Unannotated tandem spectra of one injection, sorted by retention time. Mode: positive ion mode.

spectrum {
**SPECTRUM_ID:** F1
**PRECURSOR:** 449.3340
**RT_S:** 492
59.0631 100%
}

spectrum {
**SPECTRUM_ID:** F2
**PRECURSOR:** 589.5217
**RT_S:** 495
59.0643 36%
589.5262 100%
}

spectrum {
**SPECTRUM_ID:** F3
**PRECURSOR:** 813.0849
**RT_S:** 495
86.1001 4%
124.9980 6%
184.0741 100%
185.0768 4%
264.2701 18%
278.2850 31%
631.6204 5%
632.6286 62%
782.9947 9%
787.6636 12%
794.6754 37%
}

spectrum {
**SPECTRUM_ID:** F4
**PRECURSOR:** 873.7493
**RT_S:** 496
184.0735 15%
815.6954 100%
873.7495 13%
}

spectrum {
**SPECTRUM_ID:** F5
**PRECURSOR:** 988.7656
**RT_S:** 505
280.2655 12%
282.2828 32%
308.2958 21%
330.2805 8%
429.3777 80%
430.3832 10%
609.5173 25%
646.6431 9%
656.5898 9%
748.5283 10%
927.6731 11%
928.6138 40%
928.6745 100%
928.7266 27%
930.6812 14%
958.5999 11%
970.7589 24%
988.7734 86%
}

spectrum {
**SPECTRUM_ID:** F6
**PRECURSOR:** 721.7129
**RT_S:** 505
59.0615 5%
88.1135 20%
184.0805 5%
239.0732 3%
262.2574 5%
264.2701 8%
313.1510 3%
314.1470 4%
580.5277 14%
586.5817 4%
604.5930 25%
604.6143 6%
616.5994 20%
622.6062 10%
630.6047 4%
634.6083 5%
648.6077 4%
721.7117 100%
}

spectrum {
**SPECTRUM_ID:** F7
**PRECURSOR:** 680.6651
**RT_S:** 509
59.0636 15%
264.2695 2%
439.2003 2%
495.2634 6%
551.3302 8%
604.6012 6%
607.3887 11%
662.6406 2%
663.4510 30%
670.6044 1%
680.6634 100%
}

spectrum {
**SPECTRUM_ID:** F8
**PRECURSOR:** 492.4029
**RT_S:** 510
102.1289 100%
251.0465 8%
307.1115 10%
363.1735 19%
419.2321 21%
475.2917 41%
492.4042 23%
}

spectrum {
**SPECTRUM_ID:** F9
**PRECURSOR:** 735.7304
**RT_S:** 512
88.1135 35%
264.2733 6%
604.5832 2%
630.6182 23%
648.6353 10%
735.7327 100%
}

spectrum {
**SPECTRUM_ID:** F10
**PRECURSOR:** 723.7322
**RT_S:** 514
88.1159 6%
102.1294 55%
149.1309 7%
175.1551 6%
236.2323 8%
319.2375 10%
369.3499 33%
370.3500 26%
370.3620 7%
529.4770 11%
604.6058 6%
622.6140 8%
624.6045 6%
624.6320 8%
654.6329 8%
663.4679 6%
706.4926 16%
723.7289 100%
}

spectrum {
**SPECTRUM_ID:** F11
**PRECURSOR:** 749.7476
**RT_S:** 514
88.1157 3%
102.1283 34%
184.0719 4%
262.2694 2%
341.0820 2%
385.2701 2%
430.3326 2%
450.3585 5%
630.6097 6%
632.6292 15%
644.6401 3%
689.5422 7%
696.5383 3%
749.7455 100%
}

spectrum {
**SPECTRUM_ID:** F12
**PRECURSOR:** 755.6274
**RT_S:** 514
59.0638 14%
165.0908 16%
365.1357 39%
369.3494 5%
370.3578 4%
429.3764 11%
481.3839 8%
482.3799 5%
528.4845 4%
552.5015 6%
658.4962 8%
658.5086 3%
670.6007 26%
670.6560 5%
673.5941 5%
693.5786 8%
697.5686 19%
755.6379 100%
}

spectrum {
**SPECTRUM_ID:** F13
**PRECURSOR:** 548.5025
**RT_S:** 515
107.0510 33%
149.0591 61%
163.1125 18%
167.0737 20%
345.2220 5%
419.3567 100%
451.3622 6%
475.4137 100%
531.2933 16%
531.3988 25%
531.4917 7%
548.4988 68%
}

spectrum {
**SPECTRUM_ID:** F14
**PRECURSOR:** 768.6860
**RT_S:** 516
88.1130 24%
119.0262 3%
120.0294 2%
184.0744 27%
279.0895 2%
310.3126 24%
311.3079 3%
361.2696 2%
389.2961 5%
495.3880 5%
579.5330 6%
583.5410 4%
627.5410 13%
688.5163 3%
706.5867 3%
751.5596 3%
766.0957 7%
768.6821 100%
}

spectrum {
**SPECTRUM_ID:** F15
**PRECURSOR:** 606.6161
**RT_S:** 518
266.2829 30%
284.2930 4%
340.3556 10%
526.4208 3%
588.6071 35%
606.6134 100%
}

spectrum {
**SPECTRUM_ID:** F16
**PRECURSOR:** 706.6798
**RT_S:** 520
59.0634 12%
184.0767 2%
262.2494 1%
265.2524 1%
305.2846 1%
333.2820 8%
339.2849 3%
339.3032 2%
359.2906 1%
407.3134 3%
630.5894 1%
630.6246 2%
647.5435 2%
648.6237 1%
671.5653 9%
689.5385 3%
689.5733 8%
706.6768 100%
}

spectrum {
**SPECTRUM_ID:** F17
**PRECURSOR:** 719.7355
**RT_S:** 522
88.1138 100%
133.0859 21%
184.0692 17%
266.2671 10%
267.3114 30%
370.3522 36%
579.5328 60%
589.4670 15%
632.6371 92%
651.6460 32%
659.6197 16%
}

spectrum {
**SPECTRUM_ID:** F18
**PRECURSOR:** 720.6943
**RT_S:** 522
59.0626 8%
88.1154 2%
91.0509 1%
149.0193 1%
184.0722 3%
205.0939 1%
277.2162 1%
313.1415 8%
369.3596 1%
391.2842 4%
579.5287 19%
605.5500 6%
626.6144 1%
633.6201 2%
644.6540 2%
720.6917 100%
}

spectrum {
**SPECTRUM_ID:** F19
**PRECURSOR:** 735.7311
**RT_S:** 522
88.1125 10%
264.2662 21%
282.2779 6%
418.3323 7%
419.3336 12%
436.3595 7%
437.3428 6%
600.6004 14%
618.6143 100%
630.6055 6%
636.6227 25%
735.7332 41%
}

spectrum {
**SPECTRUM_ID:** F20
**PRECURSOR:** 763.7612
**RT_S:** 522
59.0605 7%
102.1308 20%
184.0722 47%
185.0755 10%
186.0775 7%
264.2662 4%
310.3110 4%
418.3346 16%
445.2896 5%
448.3400 3%
618.6135 9%
618.6293 9%
646.6533 3%
662.6389 3%
703.5935 10%
710.5397 30%
746.5672 14%
763.7575 100%
}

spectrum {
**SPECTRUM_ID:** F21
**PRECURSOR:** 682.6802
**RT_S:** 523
250.2466 7%
264.2669 9%
264.2835 6%
265.2688 21%
282.2797 10%
283.2812 8%
496.2709 8%
497.2766 8%
553.3606 8%
601.6185 8%
609.3984 30%
618.6230 17%
619.6190 100%
637.6273 9%
647.5921 23%
665.4536 87%
682.6752 68%
}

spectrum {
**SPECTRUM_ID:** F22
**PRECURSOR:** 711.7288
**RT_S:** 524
59.0674 2%
74.0978 1%
88.1139 20%
437.3429 3%
619.6186 8%
620.6115 12%
624.6207 8%
648.6025 8%
652.4884 12%
670.2289 12%
688.6220 13%
711.7299 100%
}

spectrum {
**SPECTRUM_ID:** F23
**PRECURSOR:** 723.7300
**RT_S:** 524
88.1132 33%
264.2670 5%
369.3511 3%
370.3567 1%
600.6030 2%
618.6119 24%
636.6288 7%
723.7295 100%
}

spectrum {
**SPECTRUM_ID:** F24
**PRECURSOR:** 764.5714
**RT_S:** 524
102.1274 11%
579.5287 82%
644.6440 6%
658.6042 6%
764.5600 100%
}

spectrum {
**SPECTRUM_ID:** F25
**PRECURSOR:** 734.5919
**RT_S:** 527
184.0720 13%
327.0742 12%
356.9749 5%
360.3006 5%
418.3237 4%
418.3389 14%
432.3477 4%
436.3377 3%
699.5572 7%
717.3967 3%
734.5858 100%
}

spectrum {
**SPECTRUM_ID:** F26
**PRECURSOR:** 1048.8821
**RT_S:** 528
413.2605 11%
658.6057 100%
1048.8824 41%
}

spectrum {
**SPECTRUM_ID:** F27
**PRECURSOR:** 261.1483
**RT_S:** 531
56.9712 16%
98.9764 100%
99.9767 35%
158.9958 13%
159.0166 29%
159.9997 22%
160.0380 33%
201.0333 4%
}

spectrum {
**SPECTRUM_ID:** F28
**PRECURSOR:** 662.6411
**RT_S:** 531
262.2526 35%
264.2648 4%
278.2860 4%
280.2634 5%
626.6106 5%
644.6294 100%
662.6362 72%
}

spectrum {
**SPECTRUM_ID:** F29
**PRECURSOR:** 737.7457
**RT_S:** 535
88.1136 35%
264.2684 5%
614.6205 2%
632.6281 27%
650.6394 9%
737.7455 100%
}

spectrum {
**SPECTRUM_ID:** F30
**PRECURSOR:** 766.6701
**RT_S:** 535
88.1153 36%
102.1300 33%
117.1048 6%
184.0734 100%
188.1395 16%
264.2682 15%
320.1965 21%
467.3688 26%
493.4010 40%
579.5389 22%
580.5385 79%
581.5222 16%
581.5437 38%
672.6105 39%
706.5559 56%
706.6089 58%
749.4835 52%
749.5192 8%
}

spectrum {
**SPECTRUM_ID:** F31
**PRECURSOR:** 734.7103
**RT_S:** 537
59.0618 30%
184.0711 76%
327.0729 79%
327.0823 35%
369.3636 8%
374.9941 17%
391.2899 13%
435.3460 18%
608.6464 11%
609.2385 21%
627.2842 16%
638.6339 11%
656.6583 100%
674.6136 51%
690.6170 11%
692.6176 11%
717.5187 48%
734.7058 43%
}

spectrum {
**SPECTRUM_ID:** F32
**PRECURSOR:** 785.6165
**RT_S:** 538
184.0737 100%
185.0804 11%
191.1041 6%
310.3095 73%
361.2718 44%
432.3446 7%
433.3519 15%
632.6343 23%
671.5768 9%
672.6352 12%
725.5757 36%
749.6000 25%
749.6282 10%
750.5367 9%
750.5765 12%
750.6277 50%
768.5480 100%
768.6030 15%
}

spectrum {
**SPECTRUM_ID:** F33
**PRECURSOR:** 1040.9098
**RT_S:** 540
264.2682 7%
614.6223 6%
632.6312 100%
650.6425 49%
}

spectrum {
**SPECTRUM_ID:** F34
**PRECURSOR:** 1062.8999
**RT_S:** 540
413.2670 11%
672.6232 100%
1045.8213 7%
1062.8954 46%
}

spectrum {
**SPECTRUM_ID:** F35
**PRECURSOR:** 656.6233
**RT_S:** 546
281.0161 2%
309.0461 8%
369.3546 12%
383.3128 5%
411.3472 3%
439.3781 15%
467.4085 4%
495.4292 3%
579.3347 4%
591.3712 7%
609.3759 4%
621.4109 4%
621.5789 9%
638.6533 3%
639.4259 2%
639.5638 2%
639.5935 2%
656.6304 100%
}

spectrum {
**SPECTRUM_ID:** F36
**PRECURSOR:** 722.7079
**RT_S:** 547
59.0633 13%
88.1139 1%
147.1159 1%
161.1314 1%
278.2838 1%
303.2318 1%
369.3503 11%
646.6522 4%
664.6570 1%
671.5868 1%
687.6090 1%
704.6951 1%
705.4828 2%
705.5312 1%
720.3915 1%
722.7100 100%
}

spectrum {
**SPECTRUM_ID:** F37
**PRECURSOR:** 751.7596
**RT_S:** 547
88.1135 38%
278.2831 2%
628.6376 2%
634.6508 2%
646.6483 24%
652.6578 3%
664.6601 9%
710.3770 4%
751.7640 100%
}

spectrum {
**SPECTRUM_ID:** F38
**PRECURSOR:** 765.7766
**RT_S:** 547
88.1144 3%
102.1285 45%
579.5319 4%
580.5349 27%
646.6431 3%
648.6591 4%
664.6704 2%
765.7778 100%
}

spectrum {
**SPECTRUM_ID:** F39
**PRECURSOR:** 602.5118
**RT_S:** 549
88.1123 100%
}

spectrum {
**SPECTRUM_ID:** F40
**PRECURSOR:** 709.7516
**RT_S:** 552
88.1142 47%
177.0895 16%
339.2917 15%
340.2924 10%
369.3503 16%
371.3578 12%
372.3698 30%
409.3731 12%
410.3660 25%
429.3676 35%
594.5380 20%
622.6538 13%
646.6372 30%
646.6588 23%
674.5828 14%
674.6116 39%
674.6281 24%
709.7513 100%
}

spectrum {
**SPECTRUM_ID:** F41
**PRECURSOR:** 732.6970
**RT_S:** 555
88.1138 14%
184.0738 5%
279.2658 2%
369.3517 1%
370.3562 2%
371.3670 1%
393.3485 1%
412.3788 1%
435.3706 1%
672.5880 2%
672.5987 1%
697.5971 1%
697.6269 2%
715.4985 2%
732.6995 100%
}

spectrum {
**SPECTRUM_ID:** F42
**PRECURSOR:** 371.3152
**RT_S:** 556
59.0655 17%
88.1156 9%
129.0573 12%
147.0609 6%
166.9513 16%
184.9576 7%
268.9777 100%
371.3136 6%
}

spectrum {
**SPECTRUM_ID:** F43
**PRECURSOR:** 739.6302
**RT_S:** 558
59.0620 4%
59.0705 2%
74.0976 3%
680.5123 2%
704.5636 6%
722.5707 8%
739.6224 100%
}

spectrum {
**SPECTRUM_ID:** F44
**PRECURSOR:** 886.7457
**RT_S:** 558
184.0652 4%
277.2267 3%
541.4449 6%
573.4842 17%
575.4956 23%
577.5004 23%
587.4656 10%
587.4872 10%
589.4758 14%
599.4896 13%
601.5116 6%
613.4806 38%
615.4865 6%
851.5814 11%
869.6852 8%
869.7220 37%
869.7554 5%
886.7408 100%
}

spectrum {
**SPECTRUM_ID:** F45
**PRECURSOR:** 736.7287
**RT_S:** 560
179.0002 9%
194.9975 10%
350.2770 9%
369.3472 9%
431.2779 18%
437.3652 13%
439.3774 15%
449.2914 12%
463.3739 24%
519.4393 9%
521.4503 22%
549.4819 12%
575.4989 19%
603.5124 9%
701.5733 51%
718.6221 22%
719.5795 57%
736.7255 100%
}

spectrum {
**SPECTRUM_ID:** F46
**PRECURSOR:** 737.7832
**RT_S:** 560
59.0638 60%
102.1292 92%
437.3724 23%
440.3770 35%
449.2739 24%
450.2949 53%
451.3614 31%
464.3872 32%
466.4009 50%
494.4309 43%
522.4551 94%
550.4849 49%
576.5140 33%
579.5309 55%
684.5539 30%
702.5732 96%
720.5905 55%
737.7723 100%
}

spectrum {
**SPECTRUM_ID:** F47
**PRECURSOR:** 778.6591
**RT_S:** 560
221.0477 9%
237.0414 7%
369.3547 4%
473.3299 13%
479.3003 6%
491.3416 22%
507.3353 4%
725.6170 5%
731.5740 6%
743.6135 100%
760.6403 11%
761.6250 23%
778.6561 61%
}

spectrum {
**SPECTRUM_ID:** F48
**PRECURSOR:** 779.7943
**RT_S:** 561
102.1264 6%
221.0459 8%
222.0494 5%
237.0443 5%
253.0333 8%
369.3427 5%
473.3291 8%
474.3294 12%
490.3248 5%
492.3412 13%
660.6672 4%
726.6000 5%
744.6195 100%
761.6470 8%
762.6344 28%
779.7949 8%
}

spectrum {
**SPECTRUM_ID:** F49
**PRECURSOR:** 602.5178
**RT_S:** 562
88.1115 64%
602.5156 100%
}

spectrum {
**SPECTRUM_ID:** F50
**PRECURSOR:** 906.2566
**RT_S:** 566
221.0860 4%
267.0005 1%
281.0522 4%
295.0991 1%
299.0652 1%
341.0172 5%
355.0686 12%
359.0295 1%
369.1173 1%
415.0330 1%
429.0887 20%
489.0604 1%
651.1573 1%
889.2278 2%
903.3259 1%
906.2554 100%
}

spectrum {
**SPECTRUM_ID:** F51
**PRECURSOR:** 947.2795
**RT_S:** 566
59.0633 6%
88.1116 2%
399.3415 3%
635.4979 1%
637.5061 1%
947.2785 100%
}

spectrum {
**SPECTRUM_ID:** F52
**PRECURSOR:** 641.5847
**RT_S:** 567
369.3479 100%
}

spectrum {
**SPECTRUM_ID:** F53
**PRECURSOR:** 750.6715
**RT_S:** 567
88.1134 26%
750.6710 100%
}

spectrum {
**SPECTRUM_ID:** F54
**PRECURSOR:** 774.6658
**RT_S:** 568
88.1121 12%
184.0735 20%
262.2627 2%
264.2690 7%
479.4006 4%
490.4607 5%
492.4733 13%
518.4824 17%
518.5059 4%
518.5280 4%
520.5128 3%
535.4835 4%
756.5612 38%
756.7109 15%
756.7518 5%
774.6613 100%
}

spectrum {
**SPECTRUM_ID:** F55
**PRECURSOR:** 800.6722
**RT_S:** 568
184.0730 5%
264.2690 19%
391.2845 6%
392.2876 8%
393.2912 5%
502.4940 15%
599.5069 10%
782.7361 100%
783.6359 6%
800.6686 37%
}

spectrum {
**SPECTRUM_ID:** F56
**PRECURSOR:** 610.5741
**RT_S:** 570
163.1483 5%
266.9991 13%
281.0487 8%
285.0105 4%
309.2796 100%
337.3078 85%
355.0648 30%
575.5300 9%
}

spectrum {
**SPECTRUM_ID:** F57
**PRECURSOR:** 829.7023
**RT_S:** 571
59.0643 2%
72.0834 1%
184.0724 10%
264.2500 1%
373.2716 1%
441.3019 2%
563.4089 1%
732.5445 3%
742.5756 4%
770.4686 1%
811.5255 2%
811.6119 5%
811.7648 7%
812.6335 3%
812.6496 2%
812.6870 1%
829.6960 100%
}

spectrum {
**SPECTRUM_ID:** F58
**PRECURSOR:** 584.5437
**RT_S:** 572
156.1730 34%
165.0907 100%
428.0128 15%
429.3779 32%
}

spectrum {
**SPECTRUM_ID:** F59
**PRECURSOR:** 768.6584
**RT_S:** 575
81.0724 3%
149.1361 3%
151.0779 5%
175.1442 3%
184.0728 20%
191.1040 7%
205.1151 4%
229.2009 3%
355.2675 3%
423.3253 7%
579.5143 4%
579.5296 6%
627.5600 4%
750.7371 8%
751.5668 3%
751.6142 10%
751.6428 11%
768.6669 100%
}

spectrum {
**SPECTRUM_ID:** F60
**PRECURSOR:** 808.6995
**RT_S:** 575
146.9849 8%
184.0726 72%
523.4643 14%
549.4809 19%
551.4930 11%
577.4861 12%
577.5181 100%
579.5112 13%
603.5381 11%
625.5003 28%
625.5230 44%
625.5799 11%
721.4699 21%
749.4695 14%
749.5070 70%
750.6288 12%
757.5615 10%
791.6522 34%
}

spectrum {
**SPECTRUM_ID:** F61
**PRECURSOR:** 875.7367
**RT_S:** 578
59.0629 2%
102.1272 5%
184.0728 5%
561.4821 3%
563.4771 5%
563.5115 3%
565.5258 3%
576.5013 5%
601.5305 9%
619.5252 2%
780.5046 2%
787.6035 13%
788.6061 16%
788.6398 12%
788.6682 2%
843.7275 3%
858.7444 4%
875.7384 100%
}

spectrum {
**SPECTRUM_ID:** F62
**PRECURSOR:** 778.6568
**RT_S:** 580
221.0474 9%
237.0415 9%
473.3273 10%
479.3051 4%
491.3347 12%
505.4217 6%
507.3318 5%
507.4486 5%
522.5208 5%
535.4894 4%
561.4846 3%
575.4955 6%
725.6193 5%
731.5678 6%
743.6193 73%
760.7286 3%
761.6262 27%
778.6580 100%
}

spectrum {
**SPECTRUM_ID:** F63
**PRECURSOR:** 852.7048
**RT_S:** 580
184.0728 78%
531.4355 92%
567.4418 64%
575.5127 43%
599.5010 98%
601.5259 44%
623.5118 100%
625.5252 67%
801.6230 69%
801.6530 38%
817.6544 57%
817.6841 38%
819.6414 38%
834.7546 77%
834.7792 77%
835.6619 39%
835.7333 39%
845.6710 65%
}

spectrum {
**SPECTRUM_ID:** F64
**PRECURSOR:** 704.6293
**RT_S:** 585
81.0729 10%
184.0737 100%
185.0813 20%
189.1591 12%
203.1851 17%
313.2839 21%
327.2936 21%
409.3726 9%
663.5513 45%
}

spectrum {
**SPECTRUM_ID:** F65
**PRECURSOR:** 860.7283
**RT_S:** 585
549.4843 92%
551.5042 28%
573.4850 7%
575.5009 4%
577.5146 12%
587.4611 5%
601.5208 4%
842.7314 4%
843.7015 17%
860.7260 100%
}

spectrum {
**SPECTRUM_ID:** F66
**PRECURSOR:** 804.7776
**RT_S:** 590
505.4235 31%
507.4388 48%
509.4571 16%
519.4382 14%
522.5200 51%
531.4395 16%
533.4540 28%
540.5417 16%
545.4550 30%
547.4677 23%
559.4713 13%
561.4892 25%
573.4874 11%
575.5004 50%
589.5179 21%
603.5261 59%
786.7617 25%
804.7731 100%
}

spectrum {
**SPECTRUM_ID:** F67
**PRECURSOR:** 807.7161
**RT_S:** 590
59.0634 8%
146.9825 1%
184.0717 10%
266.2841 2%
509.4321 1%
524.5266 2%
534.4557 3%
562.4952 1%
604.5339 3%
606.5204 5%
742.3782 3%
747.4821 2%
748.4985 3%
748.5802 1%
772.6525 2%
772.6666 8%
790.6848 1%
807.7138 100%
}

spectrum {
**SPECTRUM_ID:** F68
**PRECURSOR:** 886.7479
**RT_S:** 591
573.4821 3%
575.5001 60%
577.5146 50%
599.4979 10%
601.5139 7%
613.4831 3%
869.7133 20%
886.7416 100%
}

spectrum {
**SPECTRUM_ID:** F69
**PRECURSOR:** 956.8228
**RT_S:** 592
88.1119 16%
874.6930 100%
898.6517 9%
939.7227 7%
939.7715 7%
}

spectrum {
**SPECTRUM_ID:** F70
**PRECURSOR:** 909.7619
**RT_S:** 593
59.0633 6%
263.2365 1%
541.4805 1%
576.5057 1%
597.4842 13%
599.5015 13%
601.5048 1%
850.6212 1%
873.6652 1%
874.4934 1%
874.7188 1%
877.7151 3%
877.7507 1%
892.7205 1%
892.8036 1%
894.7277 1%
906.8420 1%
909.7585 100%
}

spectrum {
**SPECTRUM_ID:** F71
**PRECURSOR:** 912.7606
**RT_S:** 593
577.5108 4%
599.5027 4%
601.5161 71%
603.5292 50%
613.4825 5%
625.5189 7%
895.7319 21%
912.7582 100%
}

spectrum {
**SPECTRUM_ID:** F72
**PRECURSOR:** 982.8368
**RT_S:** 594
88.1138 10%
656.4857 6%
657.4801 6%
824.6957 10%
897.6873 5%
900.6976 39%
924.7193 6%
950.7646 4%
964.7426 4%
965.7265 67%
982.8351 100%
}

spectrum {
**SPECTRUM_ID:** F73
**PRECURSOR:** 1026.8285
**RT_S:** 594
88.1146 9%
184.0759 5%
429.3710 79%
430.3740 6%
445.3598 25%
446.3684 5%
660.4669 15%
899.6906 6%
1026.8359 100%
}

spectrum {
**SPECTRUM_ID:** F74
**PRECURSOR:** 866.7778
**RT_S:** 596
313.2770 15%
521.4592 11%
549.4861 21%
551.4987 49%
565.4918 10%
569.4556 12%
575.5009 20%
577.5153 20%
579.5259 14%
580.5422 10%
593.5017 15%
593.5265 14%
599.4936 14%
601.5178 35%
779.6487 18%
806.5867 16%
849.7264 18%
866.7894 100%
}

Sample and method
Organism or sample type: Homo sapiens
Sample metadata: material: plasma; time: visit 4; clinical group: metabolic syndrome
Title: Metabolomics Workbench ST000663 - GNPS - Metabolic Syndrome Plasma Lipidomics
